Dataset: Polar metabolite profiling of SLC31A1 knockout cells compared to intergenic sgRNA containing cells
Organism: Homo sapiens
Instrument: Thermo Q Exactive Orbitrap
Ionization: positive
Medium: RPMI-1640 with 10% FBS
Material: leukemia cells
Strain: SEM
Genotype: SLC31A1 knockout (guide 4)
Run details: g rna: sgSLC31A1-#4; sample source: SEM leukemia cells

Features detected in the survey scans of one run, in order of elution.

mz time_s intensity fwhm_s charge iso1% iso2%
229.071 156 3.2e5 18 - - -
271.081 156 2.7e5 29 - - -
165.048 156 2.3e5 12 - - -
110.060 157 1.1e6 12 - - -
172.116 157 7.7e5 67 - - -
107.060 157 6.4e5 12 - - -
183.113 157 4.5e5 20 - - -
233.092 157 4.4e5 38 - - -
313.175 157 3.8e5 91 - - -
116.016 157 2.7e5 14 - - -
339.118 157 2.5e5 39 - - -
151.087 158 2.1e6 21 1 8 -
208.016 158 1.2e6 15 1 12 33
225.087 158 9.0e5 28 - - -
142.086 158 3.5e5 63 - - -
227.055 158 2.9e5 15 - - -
182.045 159 1.6e6 17 1 10 -
269.113 159 1.3e6 24 1 13 -
168.123 159 6.5e5 10 - - -
170.045 159 4.6e5 17 - - -
245.065 159 4.4e5 18 - - -
397.155 159 3.0e5 17 - - -
260.076 159 2.4e5 17 - - -
304.299 159 2.3e5 42 - - -
276.195 161 9.7e5 100 1 21 -
437.046 161 5.0e5 24 1 26 -
89.060 161 4.0e5 10 - - -
214.071 162 2.0e6 16 1 10 -
194.081 162 5.4e5 21 - - -
194.118 162 4.9e5 88 - - -
229.154 162 2.5e5 43 - - -
155.118 162 2.2e5 37 - - -
294.054 163 1.2e6 16 1 14 -
257.149 163 2.6e5 89 - - -
153.066 164 2.0e6 17 1 8 -
169.050 164 1.2e6 16 - - -
130.086 164 5.0e5 15 - - -
279.097 164 4.9e5 20 - - -
163.050 164 2.9e5 14 - - -
242.066 165 1.1e6 29 - - -
366.075 165 1.0e6 28 1 17 -
298.097 165 5.9e5 15 - - -
206.139 165 5.4e5 15 - - -
185.129 165 2.9e5 14 - - -
131.081 166 5.9e5 12 - - -
240.048 166 4.9e5 10 - - -
304.102 166 3.1e5 21 - - -
205.097 166 2.8e5 15 - - -
232.118 166 2.2e5 43 - - -
568.991 167 4.2e5 21 - - -
223.108 167 4.1e5 29 - - -
218.066 169 7.0e5 10 - - -
282.097 169 4.5e5 52 - - -
243.134 169 2.4e5 27 - - -
156.029 169 2.3e5 12 - - -
96.044 170 2.2e6 10 - - -
133.076 170 9.7e5 13 - - -
193.061 170 5.3e5 17 - - -
303.133 170 3.4e5 21 - - -
259.055 170 3.2e5 10 - - -
161.071 170 2.7e5 29 - - -
217.107 170 2.6e5 25 - - -
157.049 171 2.3e6 12 1 9 -
234.077 171 1.6e6 61 - - -
85.076 171 1.1e6 6 - - -
154.097 171 6.0e5 16 - - -
250.051 171 3.8e5 63 - - -
313.136 171 3.1e5 25 - - -
218.048 171 2.9e5 12 - - -
139.039 172 1.1e6 12 - - -
232.081 172 9.7e5 12 - - -
244.081 172 9.5e5 35 - - -
124.063 172 9.5e5 16 - - -
208.154 172 5.5e5 14 - - -
211.071 172 4.7e5 39 - - -
235.071 172 4.4e5 21 - - -
249.087 172 3.4e5 40 - - -
120.044 172 3.0e5 15 - - -
324.084 172 2.8e5 39 - - -
265.082 172 2.5e5 64 - - -
125.035 173 6.0e5 11 - - -
143.045 173 4.7e5 12 - - -
181.078 173 2.3e5 12 - - -
191.093 173 2.3e5 36 - - -
431.036 174 2.0e6 25 1 20 9
108.068 174 1.3e6 7 - - -
120.066 174 7.5e5 38 - - -
154.086 174 5.6e5 48 - - -
178.050 174 3.9e5 35 - - -
235.119 174 2.8e5 18 - - -
340.102 174 2.3e5 41 - - -
234.206 174 2.2e5 15 - - -
177.066 176 1.8e6 17 - - -
240.086 176 1.2e6 48 - - -
227.066 176 8.8e5 16 - - -
175.050 176 4.6e5 14 - - -
155.060 176 3.8e5 9 - - -
137.065 176 3.6e5 11 - - -
273.108 176 3.5e5 29 - - -
243.038 176 3.1e5 14 - - -
